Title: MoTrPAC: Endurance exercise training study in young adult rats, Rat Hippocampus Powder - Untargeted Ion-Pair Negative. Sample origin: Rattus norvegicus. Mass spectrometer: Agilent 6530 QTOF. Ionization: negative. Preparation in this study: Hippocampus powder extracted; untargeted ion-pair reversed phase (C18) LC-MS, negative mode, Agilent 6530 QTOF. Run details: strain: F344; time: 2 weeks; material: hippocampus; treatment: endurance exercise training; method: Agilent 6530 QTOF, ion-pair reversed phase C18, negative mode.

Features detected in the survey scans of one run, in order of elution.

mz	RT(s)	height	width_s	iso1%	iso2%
516.953	157	1.4e3	12	-	-
576.939	157	1.1e3	19	-	-
498.980	157	1.0e3	15	-	-
610.901	157	9.8e2	13	-	-
716.949	157	8.7e2	12	-	-
556.970	158	2.7e3	14	-	-
474.968	158	2.0e3	15	-	-
580.983	158	1.5e3	6	-	-
299.005	158	1.4e3	17	-	-
374.993	158	1.1e3	11	-	-
480.985	159	1.8e3	13	-	-
656.948	159	1.2e3	8	-	-
658.943	159	1.1e3	17	-	-
554.971	159	9.6e2	13	-	-
654.939	159	9.5e2	6	-	-
598.956	160	9.3e2	12	-	-
381.009	161	1.3e3	14	-	-
574.946	161	1.2e3	22	-	-
680.957	161	8.9e2	13	-	-
217.855	161	8.8e2	13	-	-
982.009	175	1.5e3	22	-	-
130.944	183	1.5e3	15	-	-
598.956	184	9.7e2	7	-	-
558.966	187	9.9e2	20	-	-
216.854	188	2.1e3	70	-	-
556.972	190	1.2e3	25	-	-
614.924	191	9.4e2	10	-	-
392.965	194	1.1e3	19	-	-
381.009	194	8.7e2	18	-	-
102.976	196	1.2e3	21	-	-
505.000	196	9.3e2	17	-	-
529.923	196	9.2e2	30	-	-
516.954	197	1.1e3	24	-	-
474.968	197	9.9e2	25	-	-
598.957	198	1.2e3	23	-	-
234.977	198	9.7e2	14	-	-
638.973	201	1.1e3	26	-	-
217.003	202	1.7e3	34	-	-
616.920	202	1.1e3	13	-	-
118.926	205	1.0e3	27	-	-
199.851	213	1.0e3	4	-	-
436.109	214	2.2e3	12	-	-
467.038	214	9.7e2	6	-	-
117.929	214	9.5e2	23	-	-
353.028	215	1.4e3	6	-	-
337.062	215	1.3e3	4	-	-
522.063	215	1.3e3	3	-	-
718.019	215	1.2e3	4	-	-
243.977	218	1.4e3	6	-	-
347.016	218	8.5e2	4	-	-
181.977	220	1.4e3	19	-	-
185.973	220	1.2e3	6	-	-
117.930	220	9.6e2	12	-	-
100.934	223	3.6e3	18	-	-
315.081	223	2.5e3	31	23	-
202.983	223	1.1e3	17	-	-
228.961	223	1.0e3	18	-	-
1067.047	223	9.7e2	31	48	-
165.960	224	1.4e3	17	-	-
293.099	224	1.1e3	8	-	-
128.035	225	4.0e3	9	-	-
227.961	225	3.3e3	20	-	-
267.074	225	1.5e3	20	30	-
351.016	225	9.4e2	11	-	-
346.011	226	1.3e3	22	-	-
247.973	226	1.1e3	22	-	-
617.100	226	9.9e2	19	-	-
216.962	227	1.9e3	18	-	-
415.129	227	1.3e3	15	-	-
349.019	228	1.8e3	18	-	-
478.099	228	1.2e3	19	-	-
133.924	229	1.1e3	7	-	-
98.025	231	1.6e3	17	-	-
332.049	231	1.2e3	18	-	-
516.048	232	1.1e3	9	-	-
515.046	234	1.4e3	17	-	-
185.971	234	8.7e2	5	-	-
678.063	235	1.3e3	28	-	-
701.050	236	1.1e3	10	-	-
718.019	239	9.7e2	9	71	-
537.028	239	9.7e2	18	-	-
884.041	239	9.6e2	11	72	-
1091.020	240	1.0e3	10	-	-
907.037	240	9.3e2	10	-	-
353.030	241	1.5e3	28	-	-
429.138	242	1.6e3	6	-	-
700.046	242	1.2e3	10	-	-
722.026	242	1.2e3	6	60	-
706.062	242	9.5e2	11	-	-
955.971	242	8.9e2	65	-	-
538.028	242	8.8e2	5	-	-
216.853	245	1.6e3	8	-	-
118.925	246	8.9e2	4	-	-
1037.933	247	2.3e3	19	-	-
199.851	248	1.1e3	7	-	-
415.122	253	1.7e3	7	-	-
698.212	253	1.3e3	6	-	-
601.071	253	1.0e3	8	-	-
317.979	255	1.3e3	11	-	-
88.041	255	8.5e2	4	-	-
